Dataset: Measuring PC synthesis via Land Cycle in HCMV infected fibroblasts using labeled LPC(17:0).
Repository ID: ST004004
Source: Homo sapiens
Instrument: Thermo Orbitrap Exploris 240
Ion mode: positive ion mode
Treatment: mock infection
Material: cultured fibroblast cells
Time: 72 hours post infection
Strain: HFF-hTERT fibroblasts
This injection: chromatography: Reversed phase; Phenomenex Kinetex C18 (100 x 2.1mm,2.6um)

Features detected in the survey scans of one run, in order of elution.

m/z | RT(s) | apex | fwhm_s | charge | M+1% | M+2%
559.517 | 400 | 7.2e4 | 3 | - | - | -
803.541 | 400 | 7.2e4 | 5 | - | - | -
373.044 | 400 | 4.6e5 | 5 | - | - | -
1235.799 | 400 | 3.7e5 | 7 | 1 | 86 | 30
357.013 | 400 | 3.2e5 | 4 | - | - | -
342.997 | 400 | 2.5e5 | 3 | - | - | -
401.075 | 400 | 2.4e5 | 4 | - | - | -
793.495 | 400 | 2.0e5 | 3 | - | - | -
447.347 | 400 | 1.8e5 | 15 | - | - | -
1257.781 | 400 | 1.7e5 | 6 | 1 | 87 | -
466.140 | 400 | 1.6e5 | 4 | - | - | -
225.043 | 400 | 1.5e5 | 4 | - | - | -
612.181 | 400 | 1.2e5 | 16 | - | - | -
975.514 | 400 | 1.2e5 | 4 | - | - | -
764.520 | 400 | 9.7e4 | 7 | - | - | -
827.598 | 400 | 9.4e4 | 16 | - | - | -
629.554 | 400 | 6.3e4 | 10 | - | - | -
460.306 | 400 | 6.2e4 | 29 | - | - | -
227.022 | 400 | 5.8e4 | 4 | - | - | -
933.545 | 401 | 7.6e5 | 4 | 1 | 65 | -
771.513 | 401 | 4.9e5 | 4 | 1 | 40 | -
766.558 | 401 | 3.8e5 | 5 | 1 | 49 | -
955.527 | 401 | 1.9e5 | 3 | - | - | -
749.532 | 401 | 1.6e5 | 7 | - | - | -
433.083 | 401 | 1.3e5 | 3 | - | - | -
548.467 | 401 | 9.3e4 | 15 | - | - | -
490.228 | 401 | 8.3e4 | 18 | - | - | -
660.489 | 401 | 5.8e4 | 13 | - | - | -
651.534 | 402 | 4.7e5 | 4 | 1 | 37 | -
632.528 | 402 | 3.9e5 | 4 | 1 | 44 | -
802.595 | 402 | 3.3e5 | 17 | 1 | 60 | -
553.390 | 402 | 2.1e5 | 5 | - | - | -
579.526 | 402 | 9.8e4 | 3 | - | - | -
988.683 | 403 | 7.3e5 | 4 | 1 | 54 | -
762.505 | 403 | 4.4e5 | 9 | 1 | 71 | -
721.460 | 403 | 3.7e5 | 3 | - | - | -
999.514 | 403 | 3.5e5 | 5 | 1 | 54 | -
993.497 | 403 | 2.3e5 | 6 | - | - | -
947.501 | 403 | 1.7e5 | 4 | - | - | -
735.572 | 403 | 1.5e5 | 6 | - | - | -
761.588 | 403 | 1.3e5 | 19 | - | - | -
1016.505 | 403 | 1.3e5 | 5 | - | - | -
989.486 | 403 | 1.1e5 | 6 | - | - | -
489.415 | 403 | 1.1e5 | 57 | - | - | -
782.493 | 403 | 9.2e4 | 14 | - | - | -
925.517 | 404 | 4.1e5 | 4 | 1 | 63 | -
935.540 | 404 | 2.5e5 | 3 | 1 | 54 | -
1818.081 | 404 | 1.9e5 | 3 | 1 | 89 | -
534.488 | 404 | 1.7e5 | 4 | - | - | -
611.183 | 404 | 1.6e5 | 48 | - | - | -
834.527 | 404 | 1.4e5 | 12 | - | - | -
751.508 | 404 | 1.2e5 | 4 | - | - | -
920.533 | 404 | 9.9e4 | 5 | - | - | -
715.573 | 404 | 6.1e5 | 8 | 1 | 51 | -
766.537 | 404 | 5.1e5 | 12 | 1 | 57 | -
799.545 | 404 | 4.2e5 | 4 | - | - | -
794.589 | 404 | 3.4e5 | 4 | - | - | -
786.527 | 404 | 2.7e5 | 11 | - | - | -
777.563 | 404 | 2.6e5 | 6 | - | - | -
661.527 | 404 | 2.4e5 | 5 | - | - | -
404.207 | 404 | 2.2e5 | 38 | - | - | -
736.585 | 404 | 1.8e5 | 7 | - | - | -
784.585 | 404 | 1.6e5 | 4 | - | - | -
572.488 | 405 | 7.7e5 | 11 | 1 | 33 | -
1074.690 | 405 | 7.0e5 | 3 | 1 | 57 | -
551.371 | 405 | 6.1e5 | 10 | 1 | 28 | -
828.540 | 405 | 4.2e5 | 4 | 2 | 83 | -
612.519 | 405 | 3.4e5 | 6 | - | - | -
557.452 | 405 | 2.5e5 | 10 | - | - | -
489.225 | 405 | 2.4e5 | 102 | - | - | -
676.491 | 405 | 2.3e5 | 6 | - | - | -
513.415 | 405 | 2.1e5 | 8 | - | - | -
691.575 | 406 | 7.8e5 | 7 | 1 | 42 | -
771.617 | 406 | 3.3e5 | 5 | - | - | -
743.566 | 406 | 1.6e5 | 6 | - | - | -
776.520 | 406 | 1.5e5 | 7 | - | - | -
892.589 | 407 | 6.6e5 | 5 | 1 | 62 | -
897.544 | 407 | 4.7e5 | 7 | - | - | -
861.530 | 407 | 3.6e5 | 10 | - | - | -
918.605 | 407 | 2.3e5 | 7 | - | - | -
786.599 | 407 | 1.9e5 | 16 | - | - | -
1261.814 | 408 | 6.8e5 | 4 | 1 | 120 | -
1406.142 | 408 | 6.4e5 | 6 | 1 | 84 | -
743.586 | 408 | 5.0e5 | 7 | 1 | 60 | -
790.534 | 408 | 4.7e5 | 6 | - | - | -
723.049 | 408 | 4.1e5 | 7 | - | - | -
1076.840 | 408 | 3.7e5 | 5 | 2 | 121 | -
796.551 | 408 | 3.1e5 | 6 | - | - | -
1284.799 | 408 | 3.0e5 | 7 | - | - | -
483.272 | 408 | 2.2e5 | 47 | - | - | -
485.272 | 408 | 1.9e5 | 8 | - | - | -
787.526 | 409 | 7.5e5 | 9 | 1 | 48 | -
653.549 | 409 | 5.3e5 | 7 | - | - | -
728.575 | 409 | 4.9e5 | 7 | - | - | -
757.042 | 409 | 4.6e5 | 5 | - | - | -
913.578 | 409 | 4.1e5 | 4 | 1 | 58 | -
764.533 | 409 | 3.8e5 | 8 | - | - | -
341.268 | 409 | 3.4e5 | 14 | - | - | -
824.578 | 409 | 2.8e5 | 8 | - | - | -
1428.124 | 409 | 2.6e5 | 6 | - | - | -
